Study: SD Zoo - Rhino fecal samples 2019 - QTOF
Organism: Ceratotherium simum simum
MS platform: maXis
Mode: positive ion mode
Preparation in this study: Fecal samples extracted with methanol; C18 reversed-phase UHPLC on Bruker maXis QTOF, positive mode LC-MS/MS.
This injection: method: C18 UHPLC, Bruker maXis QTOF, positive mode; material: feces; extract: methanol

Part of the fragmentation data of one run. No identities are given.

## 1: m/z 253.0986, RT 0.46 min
strong (> 30 %): 137.0453
medium (5–30 %): 110.0321, 136.0625, 172.9562

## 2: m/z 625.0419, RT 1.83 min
strong (> 30 %): 622.0287
medium (5–30 %): 477.9887, 540.0071, 623.0317

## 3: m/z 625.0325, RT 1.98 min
strong (> 30 %): 622.0287
medium (5–30 %): 540.0066, 623.0320
weak (≤ 5 %): 477.9903, 558.0168

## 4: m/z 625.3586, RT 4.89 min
strong (> 30 %): 622.0287
medium (5–30 %): 477.9866, 540.0060, 623.0310
weak (≤ 5 %): 393.9713, 558.0172

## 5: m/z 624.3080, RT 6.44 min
strong (> 30 %): 622.0291
medium (5–30 %): 477.9897, 540.0045, 624.3082

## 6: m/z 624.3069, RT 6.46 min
strong (> 30 %): 622.0284
medium (5–30 %): 540.0075, 624.3077
weak (≤ 5 %): 477.9883

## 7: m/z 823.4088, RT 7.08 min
strong (> 30 %): 823.4087
weak (≤ 5 %): 123.0415, 137.0572, 165.0544, 181.0845, 197.0774, 224.0980, 237.1072, 253.1328, 255.1138, 267.1176, 311.1438, 363.1798, 369.1891, 383.2055, 409.2144, 421.2199, 461.2418

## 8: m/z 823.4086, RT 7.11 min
strong (> 30 %): 823.4089
medium (5–30 %): 137.0567, 209.0778, 211.0929, 237.1102, 293.1743, 427.1978, 821.4469
weak (≤ 5 %): 179.0679, 197.0795, 207.0994, 225.0695, 256.1262, 385.1883, 405.2207, 443.2267, 457.2108, 497.2339

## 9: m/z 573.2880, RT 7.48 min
strong (> 30 %): 123.0412, 137.0572, 181.0828, 195.1012, 197.0788, 253.1049, 255.1227, 271.1175, 329.1581
medium (5–30 %): 157.0153, 179.1046, 223.0879, 283.1169, 293.1351, 309.1596, 311.1434, 313.1607, 573.2856

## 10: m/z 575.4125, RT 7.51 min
strong (> 30 %): 575.4139
medium (5–30 %): 123.0434, 181.0835, 237.1116, 329.1585
weak (≤ 5 %): 123.0794, 137.0589, 137.0956, 165.0504, 193.0839, 195.0983, 197.0799, 223.0956, 255.1191, 269.1315, 295.1531, 313.1613, 573.2883

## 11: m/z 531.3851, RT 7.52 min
strong (> 30 %): 531.3867
medium (5–30 %): 123.0413, 137.0572, 211.0945
weak (≤ 5 %): 121.0630, 163.0714, 165.0552, 183.0638, 195.1000, 197.0824, 209.0775, 251.1281, 255.1197, 267.1162, 269.1371, 329.1562, 341.1639, 529.2560

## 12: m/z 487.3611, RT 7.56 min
strong (> 30 %): 487.3608
medium (5–30 %): 123.0425, 123.0801, 137.0582, 179.1067, 193.0831, 209.0791, 211.0911, 221.1147, 269.1339
weak (≤ 5 %): 101.0566, 113.0603, 124.0462, 181.0854, 183.0583, 195.0972, 311.1426

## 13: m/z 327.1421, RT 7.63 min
strong (> 30 %): 186.2228, 187.2256
medium (5–30 %): 93.0672, 95.0861, 109.1044, 121.0578, 123.0434, 123.0832, 151.0753, 153.0507, 153.0894, 163.1123, 164.0817, 181.0800, 184.2044, 197.0834, 223.0930, 255.1167

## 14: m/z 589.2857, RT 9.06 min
strong (> 30 %): 123.0412, 587.5491
medium (5–30 %): 137.0578, 165.0504, 179.0695, 179.1068, 181.0831, 195.0990, 197.0775, 209.0805, 237.1101, 251.1255, 255.1196, 269.1371, 329.1560, 343.1734, 587.3954, 587.4583

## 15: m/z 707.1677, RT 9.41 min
strong (> 30 %): 707.1699
medium (5–30 %): 123.0430, 137.0565, 181.0819, 197.0772, 211.0952, 223.0933, 237.1094, 253.1434, 255.1213, 295.1512, 329.1589, 345.1522, 381.1939, 385.1795, 387.1967, 705.3845, 705.5048

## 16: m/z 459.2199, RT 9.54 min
strong (> 30 %): 123.0412, 137.0572, 183.0626, 255.1187, 269.1379
medium (5–30 %): 121.0627, 124.0448, 179.1084, 181.0832, 193.0840, 195.0970, 197.0793, 223.0943, 237.1118, 251.1252, 297.1341, 329.1567, 457.2370

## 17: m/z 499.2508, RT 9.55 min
strong (> 30 %): 123.0414, 181.0834, 237.1098, 295.1518
medium (5–30 %): 137.0577, 179.0661, 179.1034, 183.0635, 193.0826, 195.0992, 197.0788, 223.0948, 235.1303, 251.1249, 253.1066, 255.1187, 309.1663, 311.1454

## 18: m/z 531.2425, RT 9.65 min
strong (> 30 %): 123.0415, 137.0571, 181.0834, 197.0773, 211.0934, 255.1194
medium (5–30 %): 179.0670, 183.0636, 193.0845, 195.0989, 209.0769, 251.1243, 253.1049, 267.1186, 271.1140, 329.1588, 529.2612, 529.4170

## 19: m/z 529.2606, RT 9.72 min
strong (> 30 %): 123.0417, 137.0580, 179.0682, 181.0818, 197.0804, 209.0789, 237.1089, 255.1192, 527.4465
medium (5–30 %): 121.0614, 123.0808, 139.0746, 165.0516, 183.0649, 193.0838, 195.0979, 221.1144, 223.0932

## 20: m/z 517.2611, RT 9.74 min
strong (> 30 %): 123.0418, 137.0583, 181.0830, 195.0983, 197.0775, 237.1073, 255.1193, 515.4413
medium (5–30 %): 179.0685, 183.0615, 193.0833, 223.0924, 269.1335, 271.1135, 311.1460, 329.1542, 515.3658, 517.2655

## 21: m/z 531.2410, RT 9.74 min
strong (> 30 %): 121.0625, 123.0416, 137.0577, 179.0690, 181.0835, 197.0784, 209.0766, 255.1206, 529.4175
medium (5–30 %): 179.1025, 183.0629, 193.0847, 195.0978, 211.0930, 237.1105, 253.1411, 271.1157, 529.3793

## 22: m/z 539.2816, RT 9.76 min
strong (> 30 %): 123.0419, 181.0826, 193.0831, 195.0979, 209.0781, 237.1093, 282.2791, 295.1558
medium (5–30 %): 177.0890, 179.1042, 197.0783, 221.1161, 223.0934, 249.1073, 251.1245, 277.1382, 537.2724, 539.2778

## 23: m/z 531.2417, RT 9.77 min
strong (> 30 %): 123.0422, 137.0579, 181.0833, 197.0797, 211.0952, 255.1192, 529.4182, 529.4580
medium (5–30 %): 179.0678, 193.0834, 195.1003, 209.0779, 223.0931, 267.1238, 271.1125, 343.1695, 529.2590, 529.3827

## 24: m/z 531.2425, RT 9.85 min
strong (> 30 %): 123.0422, 529.4565
medium (5–30 %): 137.0558, 139.0734, 163.0730, 179.0665, 181.0837, 195.0977, 197.0770, 209.0786, 211.0939, 223.0916, 251.1278, 253.1420, 255.1183, 267.1234, 271.1147, 283.1127

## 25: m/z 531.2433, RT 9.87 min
strong (> 30 %): 123.0419, 137.0564, 197.0794, 529.4601
medium (5–30 %): 121.0629, 165.0514, 181.0834, 193.0832, 195.0978, 209.0787, 211.0950, 237.1087, 255.1194, 267.1196, 269.1349, 271.1139, 329.1592, 529.3815

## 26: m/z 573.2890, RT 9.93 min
strong (> 30 %): 123.0412, 137.0579, 181.0819, 183.0605, 193.0820, 197.0788, 237.1091, 255.1201, 295.1522, 329.1621, 571.4654
medium (5–30 %): 121.0625, 195.0981, 211.0926, 221.1144, 235.1319, 237.1434, 313.1619

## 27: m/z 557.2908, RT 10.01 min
strong (> 30 %): 121.0616, 123.0419, 137.0572, 181.0836, 195.0988, 237.1085, 295.1507, 557.2900
medium (5–30 %): 197.0788, 209.0787, 223.0930, 239.1265, 251.1252, 253.1043, 255.1180, 311.1461, 555.2795, 555.3093

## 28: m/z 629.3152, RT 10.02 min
strong (> 30 %): 123.0417, 137.0552, 181.0834, 183.0632, 195.0991, 197.0786, 211.0939, 237.1079, 255.1188, 311.1445, 313.1633, 323.1463, 329.1557, 627.5319
medium (5–30 %): 209.0773, 251.1238, 295.1518, 325.1616

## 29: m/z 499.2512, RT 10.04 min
strong (> 30 %): 123.0412, 137.0576, 181.0838, 183.0610, 195.0999, 223.0947, 237.1092, 255.1200
medium (5–30 %): 163.0735, 209.0792, 211.0941, 235.1296, 237.1446, 253.1044, 295.1484, 309.1686, 311.1479, 497.2711

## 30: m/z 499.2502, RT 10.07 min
strong (> 30 %): 123.0418, 137.0572, 181.0833, 195.0988, 197.0777, 223.0939, 237.1105, 255.1215, 295.1516
medium (5–30 %): 121.0629, 165.0528, 177.0892, 179.0663, 179.1038, 209.0781, 253.1024, 497.2700, 499.2516

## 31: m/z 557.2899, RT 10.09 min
strong (> 30 %): 123.0423, 137.0576, 179.1061, 181.0829, 195.0984, 197.0775, 209.0788, 223.0943, 237.1089, 255.1193, 295.1497, 557.2930
medium (5–30 %): 193.0825, 235.1313, 251.1248, 311.1461, 313.1628, 555.3125

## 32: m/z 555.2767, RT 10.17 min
strong (> 30 %): 123.0415, 137.0578, 181.0838, 193.0827, 195.0992, 197.0782, 209.0781, 237.1107, 251.1251, 295.1515
medium (5–30 %): 177.0883, 179.1041, 211.0922, 223.0952, 235.1296, 255.1209, 553.2944, 553.5425

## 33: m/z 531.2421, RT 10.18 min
strong (> 30 %): 123.0426, 137.0573, 165.0527, 181.0833, 195.1000, 197.0775, 211.0936, 255.1207, 271.1164, 529.4571
medium (5–30 %): 138.0631, 139.0731, 179.0663, 183.0612, 193.0860, 267.1213, 529.2598, 529.4145

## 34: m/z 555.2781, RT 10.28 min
strong (> 30 %): 123.0417, 137.0578, 179.0674, 181.0841, 193.0827, 195.0995, 197.0774, 209.0783, 223.0930, 237.1088, 255.1190, 311.1473
medium (5–30 %): 221.1136, 295.1528, 351.1778, 553.2714, 553.2932, 555.2756

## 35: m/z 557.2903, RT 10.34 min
strong (> 30 %): 123.0424, 137.0582, 179.0674, 181.0834, 195.0980, 197.0789, 209.0773, 223.0945, 235.1304, 237.1103, 253.1047, 255.1208, 295.1537, 311.1475, 329.1554, 557.2935
medium (5–30 %): 351.1767, 555.3118

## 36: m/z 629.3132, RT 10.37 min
strong (> 30 %): 123.0417, 137.0570, 181.0840, 195.0988, 197.0780, 209.0784, 237.1099, 255.1201, 267.1203, 295.1505, 311.1477, 313.1620, 323.1442, 325.1642, 327.1399, 329.1570, 369.1849, 627.5310

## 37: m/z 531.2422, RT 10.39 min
strong (> 30 %): 123.0410, 137.0566, 181.0828, 183.0616, 193.0852, 197.0773, 209.0770, 211.0927, 237.1100, 255.1194, 311.1468, 529.4265, 529.4594
medium (5–30 %): 177.0895, 179.0680, 283.1151, 295.1513, 529.2667

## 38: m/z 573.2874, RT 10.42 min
strong (> 30 %): 123.0417, 137.0572, 181.0834, 195.0967, 197.0767, 237.1084, 255.1195, 571.5031
medium (5–30 %): 165.0533, 179.0673, 209.0762, 239.1236, 251.1229, 253.1409, 295.1504, 329.1562, 571.2774, 571.3145

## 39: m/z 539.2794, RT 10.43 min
strong (> 30 %): 123.0413, 163.0733, 181.0840, 193.0821, 209.0785, 223.0942, 235.1295, 237.1091, 282.2784, 293.1342, 295.1501, 311.1476, 539.2844
medium (5–30 %): 195.0978, 197.0763, 279.1559, 309.1662, 537.2648

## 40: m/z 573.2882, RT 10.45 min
strong (> 30 %): 123.0418, 137.0580, 181.0825, 195.0991, 197.0776, 237.1095, 255.1194, 311.1461, 329.1557, 571.5063
medium (5–30 %): 183.0607, 221.1158, 223.0938, 235.1250, 239.0891, 267.1208, 295.1518, 573.2935

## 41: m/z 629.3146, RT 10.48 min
strong (> 30 %): 123.0419, 137.0567, 181.0836, 183.0638, 193.0841, 195.0980, 197.0793, 209.0788, 235.1286, 237.1111, 253.1043, 255.1206, 267.1208, 311.1459, 313.1632, 325.1616, 329.1563, 341.1562

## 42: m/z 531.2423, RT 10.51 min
strong (> 30 %): 123.0414, 137.0567, 181.0827, 195.0988, 197.0781, 211.0937, 255.1196
medium (5–30 %): 121.0639, 179.0665, 183.0611, 209.0791, 221.1151, 237.1098, 267.1206, 529.2642, 529.2980, 529.4175, 529.4568

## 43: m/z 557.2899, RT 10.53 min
strong (> 30 %): 123.0414, 137.0578, 179.0683, 181.0847, 195.0985, 197.0789, 209.0782, 223.0945, 235.1307, 237.1097, 251.1284, 255.1221, 295.1513, 311.1441, 555.3088, 557.2917
medium (5–30 %): 193.0831, 211.0930

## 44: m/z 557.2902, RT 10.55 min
strong (> 30 %): 123.0417, 137.0569, 179.1048, 181.0840, 195.0990, 197.0775, 209.0761, 237.1094, 255.1196
medium (5–30 %): 179.0677, 193.0823, 223.0929, 235.1286, 251.1258, 253.1411, 295.1492, 309.1670, 557.2898

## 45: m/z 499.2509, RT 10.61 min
strong (> 30 %): 123.0417, 137.0578, 177.0878, 181.0821, 193.0833, 195.0986, 197.0779, 237.1088, 255.1191
medium (5–30 %): 179.0673, 179.1050, 209.0780, 235.1292, 239.0881, 251.1255, 295.1487, 497.2754, 499.2489

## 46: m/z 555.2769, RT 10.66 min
strong (> 30 %): 123.0418, 137.0559, 179.0674, 181.0834, 193.0822, 195.0988, 197.0784, 209.0771, 223.0949, 237.1097, 251.1265, 255.1185, 295.1523, 553.2937
medium (5–30 %): 177.0888, 239.0877, 309.1664, 351.1769

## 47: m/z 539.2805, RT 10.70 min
strong (> 30 %): 123.0408, 137.0563, 163.0726, 177.0885, 179.0671, 181.0823, 195.0984, 209.0782, 235.1300, 237.1093, 251.1252, 293.1340, 295.1519, 351.1785, 539.2772
medium (5–30 %): 223.0917, 282.2766, 537.2712

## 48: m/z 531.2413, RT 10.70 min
strong (> 30 %): 123.0420, 137.0575, 181.0819, 195.0983, 197.0779, 209.0786, 211.0948, 223.0925, 237.1093, 255.1199
medium (5–30 %): 179.0682, 183.0637, 193.0840, 267.1191, 269.1361, 329.1570, 529.2629, 529.4236

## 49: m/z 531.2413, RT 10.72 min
strong (> 30 %): 123.0418, 137.0565, 179.0676, 181.0827, 197.0778, 255.1206
medium (5–30 %): 195.0979, 209.0773, 211.0928, 223.0921, 237.1094, 251.1266, 253.1049, 267.1197, 311.1452, 329.1575, 529.4232, 529.4556

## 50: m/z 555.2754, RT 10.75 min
strong (> 30 %): 123.0420, 137.0581, 181.0833, 193.0833, 195.0978, 197.0775, 209.0786, 223.0932, 237.1092, 251.1261, 255.1204, 295.1528, 309.1674, 553.2989, 555.2773
medium (5–30 %): 183.0621, 211.0941, 325.1605

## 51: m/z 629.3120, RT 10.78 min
strong (> 30 %): 123.0404, 137.0563, 181.0841, 195.0998, 197.0784, 209.0778, 211.0932, 237.1097, 251.1263, 255.1186, 329.1560
medium (5–30 %): 183.0623, 193.0833, 223.0925, 253.1410, 295.1504, 323.1455, 325.1617

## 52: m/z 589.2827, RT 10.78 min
strong (> 30 %): 123.0414, 137.0573, 181.0850, 183.0613, 195.0993, 197.0780, 237.1082, 255.1194, 311.1450, 329.1577, 587.5533
medium (5–30 %): 193.0833, 209.0796, 211.0936, 269.1358, 587.2999, 587.4708, 589.2852

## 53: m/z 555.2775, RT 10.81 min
strong (> 30 %): 123.0416, 137.0570, 179.0679, 181.0831, 195.0992, 197.0783, 209.0769, 223.0933, 237.1097, 255.1189, 295.1507, 311.1464, 555.2774
medium (5–30 %): 177.0876, 221.1133, 235.1299, 251.1233, 553.2935

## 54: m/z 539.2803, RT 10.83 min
strong (> 30 %): 123.0424, 137.0575, 181.0830, 209.0788, 221.1150, 223.0931, 237.1084, 251.1239, 282.2793, 295.1520, 537.2976
medium (5–30 %): 121.0626, 177.0890, 193.0815, 235.1302, 255.1199, 537.2499, 539.2825

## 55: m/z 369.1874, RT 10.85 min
strong (> 30 %): 121.0630, 123.0420, 179.0666, 181.0841, 183.0633, 209.0802, 223.0922, 237.1092, 367.1746, 369.1855
medium (5–30 %): 137.0552, 165.0521, 177.0883, 179.1038, 195.0982, 235.1280, 255.1187, 367.2086

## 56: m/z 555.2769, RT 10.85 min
strong (> 30 %): 121.0622, 123.0423, 137.0567, 177.0871, 181.0832, 193.0832, 195.0985, 197.0783, 209.0774, 235.1321, 237.1077, 253.1046, 255.1189, 295.1523, 329.1572, 553.2963
medium (5–30 %): 223.0925, 251.1255

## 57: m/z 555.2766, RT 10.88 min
strong (> 30 %): 123.0420, 137.0560, 179.0669, 181.0841, 193.0843, 195.0991, 197.0775, 209.0782, 221.1161, 223.0943, 237.1106, 251.1272, 255.1199, 267.1190, 293.1359, 295.1520, 553.2826, 555.2817

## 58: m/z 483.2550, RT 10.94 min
strong (> 30 %): 123.0412, 137.0579, 179.0663, 181.0832, 193.0834, 195.0998, 209.0785, 223.0920, 235.1321, 237.1088, 293.1348, 295.1501, 309.1674, 481.2437, 481.2780, 483.2569
medium (5–30 %): 251.1230, 253.1047

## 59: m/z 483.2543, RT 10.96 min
strong (> 30 %): 123.0411, 137.0581, 179.0642, 181.0827, 193.0824, 195.0982, 197.0785, 209.0783, 223.0944, 235.1303, 237.1092, 251.1232, 293.1360, 295.1506, 481.2464, 483.2552
medium (5–30 %): 165.0522, 183.0635

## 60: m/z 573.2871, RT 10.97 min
strong (> 30 %): 123.0418, 137.0570, 181.0832, 195.1003, 197.0791, 209.0788, 223.0940, 237.1073, 253.1413, 255.1196, 329.1541
medium (5–30 %): 121.0618, 177.0900, 183.0629, 235.1292, 251.1241, 295.1534, 571.3101

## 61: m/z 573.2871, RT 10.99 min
strong (> 30 %): 123.0410, 137.0575, 181.0827, 183.0625, 193.0846, 195.0983, 197.0777, 209.0788, 223.0947, 237.1094, 253.1031, 255.1188, 295.1514, 311.1440, 329.1571
medium (5–30 %): 211.0924, 251.1216, 267.1198

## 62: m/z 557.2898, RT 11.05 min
strong (> 30 %): 123.0412, 137.0567, 181.0837, 193.0820, 195.0993, 197.0786, 209.0773, 223.0947, 235.1322, 237.1105, 251.1227, 255.1199, 295.1519, 311.1469, 555.3008, 557.2936
medium (5–30 %): 211.0947, 221.1132

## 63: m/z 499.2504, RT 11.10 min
strong (> 30 %): 123.0422, 181.0833, 195.0990, 197.0788, 223.0927, 237.1086, 255.1188
medium (5–30 %): 121.0620, 137.0568, 177.0889, 179.0671, 193.0823, 209.0770, 221.1135, 251.1258, 295.1486, 309.1678, 497.2699

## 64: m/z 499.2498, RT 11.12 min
strong (> 30 %): 123.0414, 137.0569, 177.0882, 179.0676, 181.0826, 193.0836, 195.0975, 197.0774, 209.0786, 223.0938, 237.1081, 251.1257, 255.1190, 497.2347, 497.2712
medium (5–30 %): 179.1037, 253.1030, 369.1877

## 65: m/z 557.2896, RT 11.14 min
strong (> 30 %): 123.0423, 137.0581, 181.0836, 195.0978, 197.0777, 209.0771, 237.1100, 255.1179, 295.1497, 557.2881
medium (5–30 %): 179.0674, 183.0609, 193.0834, 211.0942, 223.0929, 235.1301, 253.1056, 329.1555

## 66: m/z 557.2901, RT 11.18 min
strong (> 30 %): 123.0418, 137.0577, 181.0835, 193.0835, 195.0992, 209.0756, 223.0946, 237.1103, 251.1268, 255.1198, 295.1523
medium (5–30 %): 165.0504, 183.0631, 197.0762, 221.1154, 235.1305, 313.1615, 555.2914

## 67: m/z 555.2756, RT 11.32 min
strong (> 30 %): 121.0630, 123.0412, 137.0573, 179.0676, 181.0836, 183.0614, 193.0824, 195.0994, 197.0765, 209.0774, 223.0945, 235.1307, 237.1089, 251.1247, 255.1192, 295.1510, 311.1469, 553.2965

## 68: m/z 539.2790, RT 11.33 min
strong (> 30 %): 282.2788
medium (5–30 %): 123.0408, 137.0587, 181.0838, 195.0976, 197.0774, 209.0777, 221.1133, 235.1293, 237.1092, 281.2953, 283.2816, 293.1357, 295.1530, 299.3041, 537.2653, 537.3016, 539.2828

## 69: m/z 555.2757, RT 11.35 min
strong (> 30 %): 123.0412, 137.0571, 177.0886, 179.0670, 179.1037, 181.0831, 193.0830, 195.0991, 197.0780, 209.0770, 223.0936, 235.1310, 237.1090, 255.1181, 295.1515, 311.1449, 555.2802
medium (5–30 %): 553.2622

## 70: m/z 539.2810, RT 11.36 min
strong (> 30 %): 181.0823, 282.2791
medium (5–30 %): 123.0414, 137.0574, 163.0716, 193.0834, 209.0768, 221.1128, 223.0930, 235.1284, 237.1071, 281.2944, 283.2828, 293.1364, 295.1519, 299.3040, 537.2730, 539.2781

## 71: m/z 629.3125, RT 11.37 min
strong (> 30 %): 123.0415, 137.0574, 181.0835, 193.0813, 195.0983, 197.0760, 209.0765, 237.1079, 251.1232, 255.1187, 267.1179, 295.1501, 311.1472, 323.1441, 325.1626, 327.1422, 329.1575, 629.3109

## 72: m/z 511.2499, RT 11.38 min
strong (> 30 %): 121.0630, 123.0414, 137.0572, 165.0518, 179.0667, 181.0825, 193.0835, 197.0779, 209.0797, 221.1137, 237.1077, 251.1249, 267.1194, 509.2610, 511.2509
medium (5–30 %): 195.0983, 211.0937, 255.1205

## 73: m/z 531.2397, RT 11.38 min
strong (> 30 %): 123.0415, 137.0572, 179.0659, 181.0831, 197.0775, 209.0781, 211.0929, 237.1105, 255.1186
medium (5–30 %): 165.0515, 183.0616, 193.0813, 195.0987, 223.0957, 253.1024, 267.1212, 295.1523, 529.4225

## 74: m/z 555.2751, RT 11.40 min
strong (> 30 %): 123.0410, 137.0567, 181.0835, 193.0817, 195.0977, 197.0784, 209.0765, 223.0941, 237.1093, 251.1251
medium (5–30 %): 165.0516, 179.0669, 179.1038, 235.1294, 255.1206, 295.1479, 311.1468, 553.2983
